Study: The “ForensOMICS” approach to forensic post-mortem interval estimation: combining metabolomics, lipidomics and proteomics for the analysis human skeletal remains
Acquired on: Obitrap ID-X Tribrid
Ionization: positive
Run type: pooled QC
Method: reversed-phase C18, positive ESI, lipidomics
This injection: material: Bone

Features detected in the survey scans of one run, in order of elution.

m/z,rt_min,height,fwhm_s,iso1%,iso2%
642.1114,7.98,5.5e5,10,-,-
736.6068,7.98,5.5e5,6,-,-
868.7215,7.99,1.2e6,6,61,-
560.4703,7.99,8.9e5,4,-,-
523.3353,7.99,6.7e5,18,-,-
881.1161,7.99,6.4e5,10,-,-
911.2363,7.99,5.2e5,6,-,-
908.2374,8.00,8.2e5,7,92,94
698.5560,8.01,1.4e6,5,47,-
800.6161,8.02,1.2e6,7,54,-
881.6858,8.02,7.8e5,13,-,-
827.6790,8.02,7.4e5,9,-,-
749.5390,8.02,6.2e5,23,-,-
606.5453,8.04,1.9e6,9,39,-
941.7037,8.04,1.8e6,12,63,-
798.6453,8.04,1.8e6,9,-,-
926.7132,8.04,1.5e6,19,-,-
769.6368,8.04,1.0e6,6,-,-
712.6064,8.04,8.1e5,10,-,-
686.6288,8.04,7.4e5,6,46,-
745.5578,8.04,6.2e5,2,-,-
724.5718,8.04,1.4e6,10,45,-
562.5169,8.04,8.3e5,3,-,-
762.6239,8.04,6.6e5,13,-,-
740.6032,8.05,9.2e5,6,63,-
609.5925,8.05,7.4e5,5,-,-
828.6539,8.06,5.8e5,6,73,-
826.6750,8.07,1.2e6,10,-,-
537.5352,8.07,1.1e6,6,-,-
799.6482,8.07,9.5e5,7,-,-
582.5926,8.07,7.8e5,4,-,-
897.6778,8.07,5.6e5,22,-,-
750.6230,8.08,6.5e5,9,-,-
717.5219,8.08,5.2e5,6,-,-
946.6536,8.08,5.1e5,26,-,-
865.6935,8.09,6.0e5,23,-,-
848.2702,8.10,7.0e5,3,-,-
853.6944,8.10,6.8e5,11,-,-
793.6365,8.10,5.8e5,6,-,-
863.6778,8.11,5.9e5,16,-,-
556.5293,8.12,5.8e5,4,-,-
511.4719,8.12,5.3e5,5,-,-
924.6979,8.13,1.0e6,22,-,-
792.6337,8.13,7.9e5,8,-,-
559.4693,8.14,1.6e6,5,36,-
917.7061,8.14,1.4e6,10,-,-
519.4770,8.14,8.4e5,4,-,-
804.6347,8.14,6.9e5,18,-,-
466.4103,8.14,5.4e5,7,-,-
739.6269,8.15,1.1e6,11,-,-
554.5138,8.15,8.9e5,5,-,-
646.9702,8.15,6.2e5,20,-,-
408.3688,8.15,5.9e5,28,-,-
596.3777,8.15,5.8e5,13,-,-
493.6506,8.15,5.2e5,31,-,-
808.6644,8.15,5.0e5,8,-,-
866.7052,8.16,7.6e5,18,-,-
641.7770,8.16,6.8e5,8,-,-
942.7880,8.16,6.3e5,9,-,-
681.1407,8.16,5.3e5,4,-,-
535.5278,8.17,5.6e5,4,-,-
567.3614,8.18,6.9e5,18,-,-
574.5161,8.18,5.9e5,3,-,-
842.6690,8.19,5.2e5,16,-,-
1146.3245,8.20,1.9e6,5,110,-
534.5243,8.20,1.5e6,5,-,-
750.5868,8.20,1.2e6,6,52,-
524.7086,8.20,1.0e6,8,-,-
508.3257,8.20,8.2e5,34,-,-
1175.3552,8.20,7.7e5,3,81,79
621.8945,8.20,6.7e5,19,-,-
557.4443,8.20,6.5e5,33,-,-
629.4683,8.20,6.1e5,11,-,-
469.3929,8.20,6.0e5,8,-,-
986.7644,8.20,5.7e5,17,-,-
1174.3542,8.20,5.4e5,3,-,-
642.1114,8.20,5.1e5,4,74,-
710.5926,8.21,2.1e6,10,45,-
563.4028,8.21,2.0e6,26,-,-
688.5202,8.21,1.5e6,31,-,-
796.6639,8.21,1.4e6,6,61,-
950.7174,8.21,1.4e6,23,-,-
578.4131,8.21,1.2e6,20,-,-
838.6735,8.21,1.1e6,15,-,-
537.6764,8.21,9.1e5,57,-,-
703.5384,8.21,8.0e5,63,-,-
624.9567,8.21,7.6e5,26,-,-
754.6160,8.21,6.8e5,8,-,-
680.8058,8.21,6.5e5,16,-,-
716.5514,8.21,6.3e5,26,-,-
627.1017,8.21,6.0e5,30,184,-
801.0618,8.21,5.5e5,19,-,-
602.9436,8.21,5.4e5,15,-,-
568.4776,8.21,5.3e5,5,-,-
820.0118,8.21,5.1e5,9,-,-
768.6338,8.22,1.4e6,6,-,-
726.5858,8.22,8.9e5,5,68,-
540.5350,8.22,1.8e6,4,26,-
752.6017,8.22,1.3e6,9,-,-
509.6989,8.22,8.7e5,13,-,-
598.4191,8.22,8.3e5,15,-,-
814.6370,8.22,7.2e5,6,-,-
908.7128,8.22,7.0e5,23,-,-
741.6062,8.22,6.2e5,3,-,-
569.0688,8.22,5.9e5,16,-,-
478.9753,8.22,5.5e5,11,-,-
932.1361,8.22,5.5e5,4,-,-
717.5216,8.24,5.9e5,4,-,-
1037.7731,8.25,2.1e6,18,-,-
794.6491,8.25,2.0e6,23,62,-
822.6799,8.25,1.7e6,13,54,-
851.7121,8.25,1.3e6,13,-,-
906.6974,8.25,8.2e5,28,-,-
856.6840,8.25,7.3e5,4,-,-
741.5636,8.25,6.6e5,8,-,-
995.7560,8.25,6.6e5,11,-,-
607.4659,8.25,6.3e5,3,-,-
850.6738,8.25,5.6e5,13,-,-
881.1158,8.25,5.4e5,8,-,-
689.5223,8.25,5.0e5,6,-,-
877.7280,8.26,1.5e6,13,-,-
753.6050,8.26,6.1e5,10,-,-
820.6645,8.27,2.0e6,21,57,-
792.6335,8.27,1.4e6,6,47,-
545.4924,8.27,8.6e5,4,-,-
989.7817,8.27,6.0e5,18,-,-
782.6165,8.28,1.2e6,5,53,-
709.9468,8.29,7.0e5,23,-,-
923.6930,8.30,1.5e6,16,-,-
781.6201,8.30,1.1e6,5,-,-
572.9332,8.30,7.4e5,22,-,-
909.6222,8.30,6.5e5,18,-,-
854.6684,8.30,5.9e5,9,-,-
614.4478,8.30,5.5e5,11,-,-
752.6389,8.30,5.4e5,3,-,-
566.5500,8.30,5.3e5,4,-,-
466.4102,8.30,5.3e5,7,-,-
833.6469,8.31,1.9e6,6,51,-
890.7060,8.31,1.3e6,12,68,-
571.4600,8.31,1.1e6,14,-,-
924.6402,8.31,6.9e5,23,-,-
583.7442,8.31,5.3e5,15,-,-
552.4831,8.31,5.2e5,8,-,-
818.6488,8.32,1.4e6,12,44,-
846.6797,8.32,1.4e6,14,60,-
808.6314,8.32,7.4e5,9,-,-
687.9334,8.32,7.4e5,36,-,-
552.3518,8.32,7.1e5,38,-,-
567.0268,8.33,6.0e5,33,-,-
916.7217,8.34,1.7e6,16,-,-
798.6439,8.34,9.2e5,16,64,-
740.6386,8.34,6.3e5,4,-,-
803.6617,8.34,6.2e5,4,-,-
882.6963,8.34,5.2e5,20,-,-
931.6345,8.35,6.8e5,10,-,-
770.6473,8.36,7.0e5,5,-,-
665.7961,8.36,5.2e5,7,-,-
613.0947,8.36,5.2e5,6,-,-
740.6029,8.37,1.9e6,5,61,-
568.7345,8.37,1.2e6,9,-,-
917.7226,8.37,1.1e6,15,-,-
807.6351,8.37,1.1e6,6,-,-
583.4097,8.37,1.0e6,20,-,-
708.5769,8.37,9.2e5,12,-,-
712.2335,8.37,7.5e5,4,-,-
422.3845,8.37,6.8e5,47,-,-
727.6276,8.37,6.8e5,4,-,-
713.2345,8.37,6.2e5,2,-,-
658.4737,8.37,5.8e5,13,-,-
946.6534,8.37,5.7e5,7,-,-
712.6071,8.37,5.6e5,6,-,-
646.9702,8.37,5.3e5,6,-,-
994.7524,8.38,1.3e6,17,-,-
665.9206,8.38,8.5e5,13,-,-
907.6995,8.38,8.4e5,25,-,-
496.3847,8.38,7.7e5,67,-,-
599.3795,8.38,6.3e5,37,-,-
523.3354,8.38,6.0e5,7,-,-
836.6592,8.38,2.0e6,7,56,-
995.8245,8.38,5.6e5,6,-,-
762.6236,8.39,1.7e6,15,52,-
928.7609,8.39,1.4e6,9,-,-
848.6953,8.39,1.4e6,21,-,-
369.3521,8.39,1.3e6,6,-,-
957.7904,8.39,9.1e5,20,-,-
766.6535,8.39,8.2e5,10,49,-
778.6175,8.39,6.7e5,11,67,-
996.7673,8.39,5.7e5,3,-,-
660.5558,8.40,1.2e6,6,46,-
850.7115,8.40,7.4e5,25,-,-
933.7149,8.40,6.9e5,21,-,-
589.4801,8.41,1.4e6,6,39,-
584.5245,8.42,1.8e6,5,27,-
956.7869,8.42,1.3e6,15,-,-
929.7600,8.42,1.0e6,16,-,-
995.7559,8.42,9.1e5,14,-,-
552.6865,8.42,6.1e5,3,-,-
680.8058,8.42,5.6e5,9,-,-
966.3154,8.43,1.3e6,5,93,95
538.0109,8.43,6.7e5,32,-,-
844.6653,8.43,6.3e5,6,-,-
363.3108,8.43,5.2e5,13,-,-
872.6964,8.43,5.0e5,4,-,-
849.6990,8.44,8.1e5,20,-,-
856.6839,8.44,7.2e5,4,-,-
523.3356,8.45,5.5e5,4,-,-
942.7374,8.46,1.3e6,7,-,-
734.5934,8.46,8.8e5,11,-,-
775.9861,8.46,8.1e5,10,-,-
817.6752,8.46,7.1e5,5,-,-
739.6268,8.46,6.8e5,10,-,-
539.7182,8.46,6.7e5,12,-,-
469.3931,8.46,5.6e5,6,-,-
771.6527,8.46,5.5e5,4,-,-
722.5924,8.46,5.1e5,8,-,-
883.7008,8.47,1.3e6,8,-,-
742.6189,8.47,1.3e6,5,63,-
788.6404,8.47,1.2e6,10,70,-
882.6981,8.47,8.3e5,11,-,-
871.7388,8.47,6.6e5,6,-,-
569.0688,8.47,6.3e5,5,-,-
820.0114,8.47,5.2e5,6,-,-
914.7561,8.47,5.0e5,8,-,-
964.7137,8.49,2.2e6,31,-,-
908.7879,8.49,1.2e6,6,-,-
770.6481,8.49,1.1e6,8,-,-
584.4728,8.49,1.0e6,37,-,-
816.6721,8.49,1.0e6,6,-,-
747.5673,8.49,1.0e6,12,-,-
1126.8291,8.49,9.9e5,37,-,-
1170.8555,8.49,9.6e5,13,-,-
757.6345,8.49,8.8e5,7,-,-
859.1026,8.49,8.8e5,11,-,-
665.7965,8.49,8.8e5,25,-,-
946.6537,8.49,8.3e5,5,-,-
643.9078,8.49,8.0e5,17,-,-
612.5040,8.49,7.3e5,3,-,-
751.6268,8.49,6.6e5,7,-,-
931.6351,8.49,6.3e5,4,-,-
514.3905,8.49,5.5e5,4,-,-
612.7607,8.49,5.3e5,5,-,-
523.0011,8.50,8.3e5,20,-,-
799.6478,8.50,5.6e5,7,-,-
768.6338,8.51,2.2e6,9,-,-
754.6541,8.51,2.1e6,6,45,-
576.5066,8.51,1.2e6,10,-,-
646.9703,8.51,8.7e5,8,-,-
1082.8035,8.51,8.5e5,21,-,-
982.7882,8.51,8.4e5,46,-,-
885.7148,8.51,7.2e5,30,-,-
731.5791,8.51,6.2e5,4,-,-
825.6638,8.51,2.0e6,6,-,-
759.5740,8.51,1.6e6,6,68,-
829.6150,8.51,5.3e5,3,-,-
781.6715,8.52,1.4e6,6,-,-
819.5102,8.52,8.1e5,50,-,-
745.6533,8.52,6.8e5,10,-,-
902.7064,8.52,6.2e5,6,-,-
510.0331,8.52,5.9e5,10,-,-
792.6338,8.53,1.9e6,5,64,-
575.5030,8.54,2.3e6,10,-,-
954.7500,8.54,2.2e6,29,-,-
902.1258,8.54,2.1e6,30,-,-
862.6745,8.54,2.0e6,13,45,-
790.5877,8.54,1.5e6,15,-,-
899.6937,8.54,1.4e6,27,-,-
1185.8476,8.54,1.4e6,7,-,-
965.7151,8.54,1.4e6,15,-,-
753.4714,8.54,1.4e6,8,-,-
1141.8214,8.54,1.3e6,14,-,-
1009.7417,8.54,1.3e6,8,49,-
769.6370,8.54,1.1e6,8,-,-
835.7133,8.54,1.1e6,5,-,-
550.5538,8.54,1.1e6,4,-,-
844.5855,8.54,1.1e6,14,-,-
921.6862,8.54,1.1e6,27,-,-
924.6396,8.54,1.0e6,5,-,-
982.2567,8.54,1.0e6,8,86,89
910.1232,8.54,9.7e5,21,-,-
797.9989,8.54,9.7e5,18,-,-
841.6930,8.54,9.6e5,16,-,-
637.1143,8.54,8.6e5,29,-,-
551.5030,8.54,8.5e5,3,-,-
757.5947,8.54,7.7e5,8,-,-
884.7083,8.54,7.7e5,20,-,-
875.7138,8.54,7.6e5,6,-,-
961.7511,8.54,7.5e5,33,-,-
628.4628,8.54,6.7e5,29,-,-
645.4965,8.54,6.1e5,38,-,-
672.5257,8.54,5.9e5,8,-,-
979.8321,8.54,5.8e5,5,-,-
801.0615,8.54,5.8e5,5,-,-
672.4893,8.54,5.7e5,12,-,-
990.1788,8.54,5.7e5,5,-,-
807.6865,8.54,5.4e5,10,-,-
717.6217,8.55,1.5e6,12,-,-
791.6578,8.55,9.5e5,4,-,-
513.4191,8.55,6.6e5,41,-,-
886.7267,8.56,6.5e5,13,-,-
761.6524,8.57,1.3e6,6,-,-
826.6747,8.58,1.8e6,7,-,-
588.5325,8.58,1.4e6,4,-,-
928.7280,8.59,1.8e6,20,-,-
538.0110,8.59,5.8e5,4,-,-
959.7172,8.59,5.1e5,4,-,-
619.5293,8.60,1.2e6,4,37,-
831.6935,8.60,1.1e6,6,70,-
721.5741,8.60,8.8e5,10,-,-
748.6084,8.60,7.1e5,5,-,-
980.7732,8.61,1.2e6,23,-,-
869.7230,8.61,1.2e6,21,-,-
777.6423,8.61,7.1e5,5,-,-
841.5226,8.61,5.4e5,12,-,-
853.6910,8.61,5.1e5,5,-,-
493.6508,8.62,7.2e5,4,-,-
996.7685,8.63,5.7e5,11,-,-
870.7336,8.64,1.1e6,11,64,-
867.7092,8.65,1.5e6,16,-,-
744.6496,8.65,1.0e6,12,-,-
902.7080,8.65,7.9e5,6,-,-
442.3377,8.65,5.8e5,12,-,-
865.6941,8.66,1.8e6,8,-,-
914.7545,8.66,5.6e5,9,-,-
680.8060,8.66,5.0e5,7,95,-
811.6047,8.67,9.5e5,6,-,-
901.7098,8.68,1.9e6,8,-,-
843.6307,8.68,8.5e5,13,-,-
581.7024,8.68,6.5e5,8,-,-
614.4477,8.68,5.0e5,5,-,-
592.5661,8.68,9.5e5,6,-,-
1170.8552,8.68,8.3e5,13,-,-
802.6546,8.68,8.2e5,7,-,-
724.6083,8.69,1.7e6,8,54,-
809.6982,8.69,1.6e6,4,46,-
910.7281,8.69,1.5e6,29,-,-
775.9861,8.69,8.0e5,10,-,-
1038.7772,8.69,8.0e5,7,-,-
666.4660,8.69,7.2e5,6,-,-
624.9570,8.69,7.0e5,31,-,-
601.4706,8.69,6.7e5,25,-,-
990.1782,8.69,6.6e5,5,-,-
1020.7695,8.69,5.7e5,6,-,-
917.7235,8.70,8.0e5,21,-,-
981.7773,8.70,7.4e5,33,-,-
712.5719,8.71,1.5e6,4,52,-
762.6238,8.71,1.5e6,4,56,-
868.7194,8.71,1.4e6,22,-,-
934.7303,8.71,1.3e6,36,-,-
748.6202,8.71,1.2e6,4,46,-
612.7609,8.71,8.5e5,19,-,-
774.6229,8.71,8.4e5,11,-,-
909.6222,8.71,7.1e5,21,-,-
946.6516,8.71,7.0e5,3,-,-
823.0748,8.71,6.8e5,6,-,-
908.7123,8.71,6.6e5,22,-,-
552.6865,8.71,6.2e5,12,-,-
779.0484,8.71,6.2e5,13,-,-
818.6482,8.71,6.2e5,10,-,-
803.6591,8.71,6.2e5,3,-,-
513.4191,8.71,6.0e5,10,-,-
673.4951,8.71,5.6e5,5,-,-
888.6911,8.71,5.5e5,6,-,-
564.3586,8.71,5.4e5,21,-,-
742.6187,8.71,5.4e5,3,-,-
747.5651,8.71,5.2e5,6,-,-
835.7141,8.72,1.1e6,4,49,-
740.6017,8.72,5.9e5,2,-,-
510.0332,8.72,5.1e5,12,-,-
442.3377,8.73,5.3e5,4,-,-
771.6524,8.73,5.2e5,4,-,-
961.8247,8.74,8.5e5,29,-,-
828.6725,8.74,7.1e5,6,-,-
731.5420,8.74,5.5e5,4,-,-
509.6987,8.75,1.2e6,7,-,-
751.6270,8.75,1.0e6,12,-,-
827.6794,8.75,7.5e5,8,-,-
853.6923,8.75,5.2e5,7,-,-
738.5874,8.76,7.8e5,6,-,-
523.0010,8.76,7.7e5,17,126,-
567.3614,8.76,7.0e5,11,-,-
554.3931,8.76,5.6e5,4,-,-
778.6546,8.77,2.1e6,16,-,-
801.6209,8.77,1.4e6,5,53,-
960.7481,8.77,1.2e6,46,-,-
666.1310,8.77,8.5e5,61,-,-
687.9338,8.77,7.7e5,25,-,-
493.6508,8.77,5.3e5,10,-,-
569.0687,8.78,6.0e5,6,-,-
750.6241,8.79,1.9e6,11,-,-
989.7828,8.79,8.2e5,59,-,-
836.6940,8.79,7.0e5,9,-,-
651.7897,8.79,6.7e5,11,-,-
956.7924,8.79,6.4e5,8,-,-
583.7441,8.79,5.3e5,15,-,-
914.7071,8.79,5.0e5,8,-,-
884.7102,8.79,5.0e5,7,-,-
554.0590,8.80,1.6e6,14,-,-
779.6580,8.80,1.3e6,13,-,-
508.6601,8.80,6.1e5,6,-,-
1014.7934,8.80,5.4e5,6,-,-
